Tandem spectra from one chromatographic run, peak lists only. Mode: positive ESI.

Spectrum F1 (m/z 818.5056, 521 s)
30-100%: m/z 401.2519	418.2782
5-30%: m/z 347.2204	365.2336	383.2414	402.2569	403.2597	419.2864
0-5%: m/z 348.2287	366.2365	384.2477	399.2404	400.2405	401.3929

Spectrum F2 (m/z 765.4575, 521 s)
30-100%: m/z 347.2210	348.2214	365.2309
5-30%: m/z 315.1888	333.2214	349.2032	366.2303	367.2093	367.2560	383.2406	384.2408	401.2530
0-5%: m/z 307.1970	329.2026

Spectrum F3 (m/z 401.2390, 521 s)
30-100%: m/z 107.0857	151.0747	179.0712	269.1890	287.1982	297.1865	315.1953	333.2034	347.2203
5-30%: m/z 95.0858	121.1005	123.0798	173.1336	305.2098

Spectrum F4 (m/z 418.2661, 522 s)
30-100%: m/z 287.1992	297.1836	315.1945	333.2057	347.2191
5-30%: m/z 107.0864	151.0752	269.1870	288.2047	305.2098	316.1970	329.2073	334.2068	365.2313

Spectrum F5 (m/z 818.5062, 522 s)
30-100%: m/z 401.2525	418.2801
5-30%: m/z 347.2219	365.2336	383.2424	384.2444	402.2566	419.2798
0-5%: m/z 366.2339	367.2399	399.2375	403.2513	419.3581	420.2715

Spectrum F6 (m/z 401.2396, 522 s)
30-100%: m/z 107.0846	151.0759	179.0717	269.1893	287.1994	297.1838	315.1953	333.2042	347.2189
5-30%: m/z 123.0805	123.1161	159.1159	163.1119	173.1318

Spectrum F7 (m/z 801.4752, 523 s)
30-100%: m/z 347.2217	365.2302	383.2400	401.2527
5-30%: m/z 315.1984	333.2076	337.2406	348.2197	366.2341	367.2280	384.2475	385.2138	402.2519	418.2757

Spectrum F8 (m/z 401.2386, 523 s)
30-100%: m/z 107.0861	151.0753	179.0699	269.1879	287.1990	297.1862	315.1973	333.2061	347.2238
5-30%: m/z 123.0805	123.1159	163.1120	173.1301	305.2099

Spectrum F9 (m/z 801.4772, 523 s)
30-100%: m/z 347.2222	365.2322	383.2399	401.2527	402.2540
5-30%: m/z 315.1919	333.2101	348.2248	351.2083	366.2365	367.2277	384.2437	385.2381	418.2732

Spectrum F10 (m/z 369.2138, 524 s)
30-100%: m/z 107.0857	123.0787	151.0751	179.0719
5-30%: m/z 105.0685	121.1005	123.1174	152.0781	153.0897	167.0997	171.1125	183.1001	197.0822	259.1691

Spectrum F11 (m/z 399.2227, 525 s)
30-100%: m/z 93.0691	107.0853	123.1175	151.0750	151.1101	269.1893	287.1962	297.1827	315.1945	333.2023	347.2190
5-30%: m/z 241.1952	285.1834	305.2100

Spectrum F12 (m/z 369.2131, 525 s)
30-100%: m/z 107.0844	123.0811	151.0775	179.0707
5-30%: m/z 81.0672	109.0996	119.0839	123.1170	133.1001	149.0945	152.0795	169.0886	169.1181	259.1694

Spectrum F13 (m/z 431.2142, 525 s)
30-100%: m/z 123.1150	163.1125	181.1218	199.1305
5-30%: m/z 107.0856	135.1127	151.1095	169.1235	175.1095	182.1230	193.1225	200.1452	329.1719	379.2073

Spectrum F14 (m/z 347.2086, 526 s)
30-100%: m/z 81.0704	93.0682	95.0848	107.0853	133.1010	135.1167	145.1043	151.0762	159.1174	163.1117	173.1333	185.1326	269.1903	287.1999

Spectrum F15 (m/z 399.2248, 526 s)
30-100%: m/z 107.0848	121.1009	123.1164	173.1303	287.2013	315.1937	347.2209
5-30%: m/z 81.0674	93.0720	123.0814	133.0998	151.1087	297.1896	329.2116

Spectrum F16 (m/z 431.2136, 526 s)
30-100%: m/z 163.1129	181.1219	199.1325
5-30%: m/z 107.0868	123.1182	135.1191	151.1128	153.1224	169.1230	182.1246	319.1895	329.1745	345.1898	347.1895

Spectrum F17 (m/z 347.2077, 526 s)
30-100%: m/z 81.0701	93.0694	95.0862	107.0854	109.1006	121.1007	133.1013	135.1174	145.0992	147.1192	151.0751	173.1321	269.1888	287.2022

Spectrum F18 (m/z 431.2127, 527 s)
30-100%: m/z 163.1131	169.1228	181.1218	199.1331
5-30%: m/z 107.0862	109.1012	123.1171	151.1108	164.1144	182.1224	200.1347	301.1805	329.1765	347.1815

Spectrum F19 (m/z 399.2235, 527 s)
30-100%: m/z 107.0852	287.2005	315.1970	347.2208
5-30%: m/z 93.0693	123.1165	169.1225	173.1321	269.1868	297.1837	301.2137	316.2071	329.2128	348.2224

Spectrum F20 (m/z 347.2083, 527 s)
30-100%: m/z 81.0693	93.0707	95.0851	107.0863	133.1005	135.1165	145.1018	147.1154	151.0748	159.1149	173.1321	241.1942	269.1877	287.1993

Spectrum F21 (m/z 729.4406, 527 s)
30-100%: m/z 347.2223
5-30%: m/z 301.2127	315.1921	329.2088	330.2188	348.2273	365.2318	366.2346
0-5%: m/z 135.1176	269.1869	287.1982	297.1850	349.2350	367.2114

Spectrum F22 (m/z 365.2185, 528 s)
30-100%: m/z 81.0696	93.0696	95.0860	99.0804	107.0856	135.1167	173.1329	241.1947	269.1917	287.1990	297.1835	315.1950	347.2187
5-30%: m/z 159.1164

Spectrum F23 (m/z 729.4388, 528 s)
30-100%: m/z 347.2210
5-30%: m/z 315.1955	329.2106	348.2228	365.2303	366.2390
0-5%: m/z 135.1119	287.2015	301.2177	330.2103	349.2240

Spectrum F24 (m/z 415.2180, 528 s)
30-100%: m/z 107.0847	123.1175	151.1120	169.1219
5-30%: m/z 93.0663	108.0886	109.1024	124.1208	133.1005	243.1356	283.1737	301.1778	303.1873	329.1779

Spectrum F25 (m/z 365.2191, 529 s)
30-100%: m/z 81.0696	93.0694	95.0854	99.0805	107.0856	133.1007	135.1173	159.1166	173.1326	241.1955	269.1900	287.1998	297.1820	315.1958

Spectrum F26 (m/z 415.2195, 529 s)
30-100%: m/z 107.0863	123.1166	169.1226
5-30%: m/z 93.0688	108.0919	124.1216	133.1015	151.1122	170.1247	283.1690	301.1738	311.1707	319.1917	329.1765

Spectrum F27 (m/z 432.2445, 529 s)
30-100%: m/z 123.1165	169.1225
5-30%: m/z 107.0851	124.1191	151.1127	163.1106	170.1245	181.1236	199.1312	283.1739	301.1811	329.1774	333.2100	347.1851

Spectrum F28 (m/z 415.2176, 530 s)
30-100%: m/z 107.0852	123.1178	151.1109	169.1214
5-30%: m/z 93.0686	109.1021	124.1194	133.1007	152.1173	243.1354	283.1646	301.1785	329.1757	333.2026

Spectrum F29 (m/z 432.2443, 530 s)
30-100%: m/z 107.0847	123.1164	169.1221
5-30%: m/z 124.1188	151.1122	163.1103	170.1251	181.1192	199.1335	301.1807	329.1750	333.2076	347.1908	361.2011

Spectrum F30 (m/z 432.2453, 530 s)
30-100%: m/z 107.0852	123.1165	169.1218
5-30%: m/z 124.1195	151.1109	163.1099	170.1258	181.1212	199.1343	283.1674	301.1756	311.1627	329.1731	347.1828

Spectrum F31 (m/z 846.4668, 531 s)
30-100%: m/z 397.2223	415.2314	432.2569
5-30%: m/z 169.1202	398.2220	413.2126	416.2346	433.2604
0-5%: m/z 199.1396	379.2188	383.1959	417.2381	433.1918	434.3190

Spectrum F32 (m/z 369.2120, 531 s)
30-100%: m/z 93.0708	107.0865	119.0839	133.0999	135.1149	145.1017	151.1111	179.1071	269.1903	287.1998
5-30%: m/z 109.1005	121.1007	135.0814	297.1885

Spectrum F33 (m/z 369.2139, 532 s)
30-100%: m/z 107.0851	119.0844	123.1158	133.1012	151.1128	179.1064	207.1014	269.1906	287.2006
5-30%: m/z 93.0703	95.0842	109.1030	135.0796	135.1138

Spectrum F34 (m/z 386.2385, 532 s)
30-100%: m/z 107.0850	123.1156	151.1110	169.1193	179.1071	197.1168	207.1017	269.1895	287.1991	305.2117	315.1903	333.2043	351.2103
5-30%: m/z 288.2015

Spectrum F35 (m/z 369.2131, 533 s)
30-100%: m/z 107.0852	109.1006	119.0860	133.1005	135.0803	135.1166	151.1117	179.1046	269.1896	287.2005
5-30%: m/z 145.1007	197.1199	305.2129	315.1911

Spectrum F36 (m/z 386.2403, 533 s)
30-100%: m/z 107.0867	123.1162	151.1137	169.1228	179.1051	181.1176	197.1169	207.0976	269.1879	287.1986	305.2110	333.2030
5-30%: m/z 315.1942	351.2197

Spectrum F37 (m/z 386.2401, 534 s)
30-100%: m/z 107.0864	151.1116	169.1218	179.1074	197.1160	269.1882	287.2008	288.2045	305.2101	315.1979	333.2066	351.2142
5-30%: m/z 109.1002	123.1181

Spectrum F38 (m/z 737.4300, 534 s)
30-100%: m/z 351.2151	369.2266
5-30%: m/z 305.2121	333.2053	352.2177	370.2278
0-5%: m/z 243.1216	287.1979	315.1899	334.2018	335.2236	353.2255	355.2131	367.2168

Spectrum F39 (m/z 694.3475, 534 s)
30-100%: m/z 335.2216	353.2340
5-30%: m/z 317.2071	318.2121	336.2235	354.2408
0-5%: m/z 151.1123	181.1180	243.1397	272.2047	289.2217	299.2228	317.2995	354.3312

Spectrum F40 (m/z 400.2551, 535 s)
30-100%: m/z 287.1994	315.1935	333.2056	347.2157
5-30%: m/z 107.0857	123.1165	169.1201	269.1880	297.1871	305.2137	316.2035	351.2144	365.2312	383.2406

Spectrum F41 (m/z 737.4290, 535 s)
30-100%: m/z 351.2155	369.2255
5-30%: m/z 305.2076	333.2070	352.2197	353.2255	370.2281
0-5%: m/z 225.1111	243.1166	306.2119	315.1874	334.2093	367.2197	371.2328

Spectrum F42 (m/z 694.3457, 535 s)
30-100%: m/z 335.2198	353.2323
5-30%: m/z 299.1981	317.2132	336.2275	354.2368
0-5%: m/z 133.1039	151.1053	271.2088	289.2149	318.2084	337.2325	355.2579	564.4805

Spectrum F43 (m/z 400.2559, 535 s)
30-100%: m/z 269.1915	287.2006	297.1844	305.2115	315.1951	333.2072	347.2230	351.2137	365.2327
5-30%: m/z 107.0863	123.1152	316.1920	334.2123	383.2434

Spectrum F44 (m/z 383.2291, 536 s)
30-100%: m/z 107.0858	121.1010	133.1018	197.1187	269.1872	287.1985	297.1852	305.2108	315.1946	333.2045
5-30%: m/z 93.0681	95.0874	179.1062	241.1958

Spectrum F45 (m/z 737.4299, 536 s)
30-100%: m/z 351.2161	369.2274
5-30%: m/z 243.1219	305.2170	333.2078	349.1973	352.2174	353.2257	370.2265
0-5%: m/z 334.2068	350.2074	367.2090	371.2357	384.2398

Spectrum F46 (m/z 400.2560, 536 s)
30-100%: m/z 269.1886	287.2006	305.2088	315.1967	333.2052	347.2235	351.2159	365.2323	383.2415
5-30%: m/z 95.0849	123.1137	251.1789	288.2011	334.2035

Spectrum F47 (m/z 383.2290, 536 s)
30-100%: m/z 107.0857	109.1022	121.1009	123.0808	123.1172	133.1012	135.1167	151.0727	269.1890	287.2013	297.1882	305.2074	315.1934	333.2048

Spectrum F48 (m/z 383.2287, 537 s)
30-100%: m/z 107.0855	123.1161	241.1944	251.1782	269.1939	287.1989	297.1826	315.1959	333.2082
5-30%: m/z 81.0689	95.0848	121.1016	123.0819	173.1335

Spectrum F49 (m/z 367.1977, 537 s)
30-100%: m/z 81.0693	93.0698	95.0861	107.0855	109.1000	119.0865	133.1024	135.0827	135.1162	145.1006	151.1119	179.1093	287.2003	315.1904

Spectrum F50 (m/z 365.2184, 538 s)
30-100%: m/z 81.0701	93.0693	95.0856	107.0856	119.0850	121.1021	133.1003	147.1171	159.1188	173.1355	269.1872	287.2006	297.1842	315.1928

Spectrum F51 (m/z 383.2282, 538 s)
30-100%: m/z 107.0852	109.0980	121.1011	123.1168	133.1019	151.1112	173.1319	241.1941	251.1777	269.1890	287.2003	297.1834	315.1968	333.2086

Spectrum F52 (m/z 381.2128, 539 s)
30-100%: m/z 81.0692	95.0857	107.0850	119.0861	123.1161	133.1008	173.1320	241.2001	251.1791	269.1927	287.2024	297.1880	315.1954	333.2070

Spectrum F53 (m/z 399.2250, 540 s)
30-100%: m/z 107.0860	121.1023	123.0796	123.1155	151.1095	169.1228	287.2045	297.1827	315.1956	331.1914	333.2064	347.2227
5-30%: m/z 149.0966	269.1906

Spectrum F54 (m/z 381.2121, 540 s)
30-100%: m/z 269.1881	287.1989	297.1835	315.1943	333.2067
5-30%: m/z 95.0869	99.0807	107.0861	109.0995	133.1021	173.1336	241.1870	285.1767	347.2206

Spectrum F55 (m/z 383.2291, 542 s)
30-100%: m/z 107.0851	123.1158	269.1865	287.1996	297.1852	315.1955
5-30%: m/z 95.0856	119.0847	151.0753	165.0903	173.1309	251.1777	333.2027	347.2237

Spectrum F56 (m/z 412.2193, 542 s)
30-100%: m/z 141.0885	327.1584	345.1665	359.1823	377.1921
5-30%: m/z 107.0873	123.1175	163.1144	299.1657	309.1566	317.1654	331.1924	341.1752	360.1869

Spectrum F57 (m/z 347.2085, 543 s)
30-100%: m/z 151.0751
5-30%: m/z 81.0694	95.0853	107.0831	109.0992	119.0862	133.1024	147.1168	165.0912	173.1329	269.1881	287.1960	297.1854	315.1941

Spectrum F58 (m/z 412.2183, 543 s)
30-100%: m/z 299.1625	327.1569	345.1717	359.1886	377.1943
5-30%: m/z 123.1191	141.0923	163.1085	181.1182	185.0941	331.1908	341.1700	360.1835	378.1976

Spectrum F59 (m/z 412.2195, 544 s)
30-100%: m/z 327.1581	345.1684	359.1854	377.1930
5-30%: m/z 107.0860	123.1176	163.1153	185.0967	203.1028	281.1618	299.1623	317.1744	331.1961	360.1897

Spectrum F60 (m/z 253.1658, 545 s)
30-100%: m/z 105.0687	119.0848	133.0668	175.1095	189.1576
5-30%: m/z 93.0684	95.0836	107.0855	109.0992	133.1016	147.1184	157.0987	161.0940	217.1609

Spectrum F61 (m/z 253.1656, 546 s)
30-100%: m/z 107.0847	119.0848	175.1119	189.1627
5-30%: m/z 95.0850	99.0782	105.0692	109.1003	133.0670	133.1000	147.1161	161.0970	176.1151	217.1568

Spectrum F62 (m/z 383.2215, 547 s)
30-100%: m/z 93.0712	107.0842	121.1028	123.1159	131.0854	133.1033	145.0996	173.1341	269.1891	287.1980	297.1807	315.1945	333.2029
5-30%: m/z 95.0852

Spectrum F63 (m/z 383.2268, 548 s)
30-100%: m/z 107.0859	123.1150	145.1017	147.1167	159.1156	173.1325	251.1781	269.1897	287.2011	297.1860	315.1962	347.2229
5-30%: m/z 121.1016	133.1002

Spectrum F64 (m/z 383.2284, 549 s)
30-100%: m/z 95.0856	97.0641	107.0864	121.1018	123.1165	133.1009	145.1006	173.1322	269.1904	287.2000	297.1862	315.1953	347.2230
5-30%: m/z 159.1139

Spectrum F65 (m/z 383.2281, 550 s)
30-100%: m/z 95.0857	107.0862	173.1325	287.1995	297.1876	315.1936
5-30%: m/z 97.0637	121.1011	123.1167	133.1002	145.1014	151.0749	269.1894	347.2240

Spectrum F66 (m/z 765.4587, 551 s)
30-100%: m/z 347.2195	365.2299	383.2411
5-30%: m/z 307.1891	315.2003	329.2173	333.2018	348.2244	366.2332	384.2441
0-5%: m/z 97.0651	308.1915	334.2040	381.2157

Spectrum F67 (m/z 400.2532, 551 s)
30-100%: m/z 123.1177	287.2010	315.1937	347.2199
5-30%: m/z 93.0695	107.0855	135.1173	169.1214	241.1927	269.1933	297.1836	316.1958	329.2096	348.2219

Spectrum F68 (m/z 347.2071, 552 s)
30-100%: m/z 81.0686	93.0691	95.0860	107.0848	121.1021	133.1013	135.1169	151.0756	165.0901	173.1320	191.1075	269.1886	287.2006	315.1944

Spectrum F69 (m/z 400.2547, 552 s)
30-100%: m/z 107.0843	123.1163	269.1879	287.1998	315.1940	329.2102	347.2210
5-30%: m/z 133.1010	135.1174	169.1212	273.1477	297.1852	316.1996	348.2235

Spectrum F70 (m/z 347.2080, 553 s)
30-100%: m/z 81.0695	93.0698	95.0853	107.0850	133.1011	135.1163	147.1153	151.0747	173.1343	191.1051	241.1944	269.1898	287.1996	315.1942

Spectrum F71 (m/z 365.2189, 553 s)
30-100%: m/z 81.0691	93.0704	95.0853	107.0852	121.1003	133.1013	135.1168	161.0960	173.1316	241.1951	269.1908	287.1984	315.1959	347.2201

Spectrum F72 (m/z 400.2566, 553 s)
30-100%: m/z 107.0862	269.1894	287.1995	315.1940	329.2110	347.2216
5-30%: m/z 123.1153	135.1159	169.1209	241.1929	251.1776	297.1873	316.1979	348.2215

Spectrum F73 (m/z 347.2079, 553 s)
30-100%: m/z 81.0696	93.0692	95.0856	107.0855	121.1013	133.1010	135.1165	151.0762	159.1154	165.0909	173.1314	269.1873	287.2009	315.1933

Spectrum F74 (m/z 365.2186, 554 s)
30-100%: m/z 81.0693	93.0699	95.0855	107.0859	121.1013	133.1010	135.1172	173.1327	241.1954	251.1797	269.1881	287.1997	315.1946	347.2221

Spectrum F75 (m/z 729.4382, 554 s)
30-100%: m/z 347.2208
5-30%: m/z 315.1963	329.2112	348.2257	365.2303
0-5%: m/z 135.1160	195.0968	269.1879	287.2000	297.1843	301.2163	330.2112	349.2034	366.2381

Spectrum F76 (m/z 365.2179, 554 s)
30-100%: m/z 81.0697	93.0703	99.0799	107.0854	121.1006	133.1007	135.1156	173.1329	241.1952	269.1889	287.2011	297.1827	315.1941	347.2213

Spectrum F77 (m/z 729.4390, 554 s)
30-100%: m/z 347.2202
5-30%: m/z 315.1926	329.2099	348.2245	349.2056	365.2302	366.2347
0-5%: m/z 135.1139	287.1979	297.1841	301.2162	330.2159	367.2129

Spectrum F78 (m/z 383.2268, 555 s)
30-100%: m/z 81.0691	93.0693	99.0814	107.0856	121.1004	133.1004	147.1155	173.1320	241.1935	251.1769	269.1895	287.1987	297.1848	315.1938

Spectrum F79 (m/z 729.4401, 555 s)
30-100%: m/z 347.2205
5-30%: m/z 315.1954	329.2091	348.2270	349.2008	365.2305	366.2342
0-5%: m/z 135.1152	287.2055	297.1818	301.2208	311.2053	330.2103	367.2111

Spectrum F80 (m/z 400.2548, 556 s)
30-100%: m/z 107.0858	269.1894	287.1996	297.1832	315.1938	329.2096	347.2202
5-30%: m/z 93.0701	123.1152	135.1165	173.1306	241.1926	301.2155	348.2270

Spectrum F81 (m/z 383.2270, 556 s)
30-100%: m/z 81.0694	93.0690	95.0858	107.0857	135.1164	145.0999	147.1168	173.1307	241.1962	251.1797	269.1887	287.1979	297.1842	315.1918

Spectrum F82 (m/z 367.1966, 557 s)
30-100%: m/z 81.0696	93.0699	99.0820	107.0845	121.1012	123.1160	133.1010	135.1180	145.1023	171.1167	173.1302	269.1897	287.2000	315.1943

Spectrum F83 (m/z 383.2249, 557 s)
30-100%: m/z 81.0698	93.0703	107.0847	121.1006	133.1013	135.1158	159.1158	173.1320	241.1918	251.1773	269.1884	287.1989	297.1833	315.1926

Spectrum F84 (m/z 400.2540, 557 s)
30-100%: m/z 107.0867	269.1885	287.2005	297.1846	315.1949	329.2111	347.2210
5-30%: m/z 93.0715	123.1170	135.1160	251.1797	301.2133	316.1996	348.2257

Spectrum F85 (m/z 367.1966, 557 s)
30-100%: m/z 81.0695	93.0699	95.0852	107.0851	121.1006	123.1166	133.1030	145.0997	161.0957	171.1161	173.1320	269.1886	287.1992	331.1917

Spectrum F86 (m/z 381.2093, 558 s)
30-100%: m/z 93.0691	95.0849	107.0858	121.1007	135.1173	147.1137	159.1194	173.1315	241.1968	251.1799	269.1903	287.2005	297.1823	315.1931

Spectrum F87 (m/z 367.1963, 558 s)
30-100%: m/z 81.0692	93.0697	95.0843	107.0847	119.0839	121.1018	123.1165	133.0999	135.1167	171.1156	269.1878	285.1815	287.1971	331.1885

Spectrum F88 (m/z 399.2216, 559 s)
30-100%: m/z 93.0688	107.0870	123.1152	169.1200	173.1326	269.1884	287.2011	297.1842	301.2132	315.1934	329.2091	347.2226
5-30%: m/z 95.0847	133.1020

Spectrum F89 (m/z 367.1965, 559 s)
30-100%: m/z 81.0694	93.0698	95.0840	107.0848	121.1013	123.1171	133.1002	137.0607	171.1177	175.1135	285.1846	287.1998	303.1916	331.1902

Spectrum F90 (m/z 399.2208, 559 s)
30-100%: m/z 107.0863	123.1160	133.1008	151.1127	169.1221	269.1886	287.1982	297.1847	315.1934	329.2086	347.2180
5-30%: m/z 81.0688	285.1860	348.2255

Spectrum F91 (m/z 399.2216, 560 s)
30-100%: m/z 107.0856	123.1166	169.1205	269.1885	287.1983	297.1881	315.1965	329.2120	347.2228
5-30%: m/z 93.0705	109.0999	133.1011	251.1780	333.2039

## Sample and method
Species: Eremophila grandiflora
Acquired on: micrOTOF-Q II
Run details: phylogenetic clade: h11; material: leaf extract; setting: eremean
Title: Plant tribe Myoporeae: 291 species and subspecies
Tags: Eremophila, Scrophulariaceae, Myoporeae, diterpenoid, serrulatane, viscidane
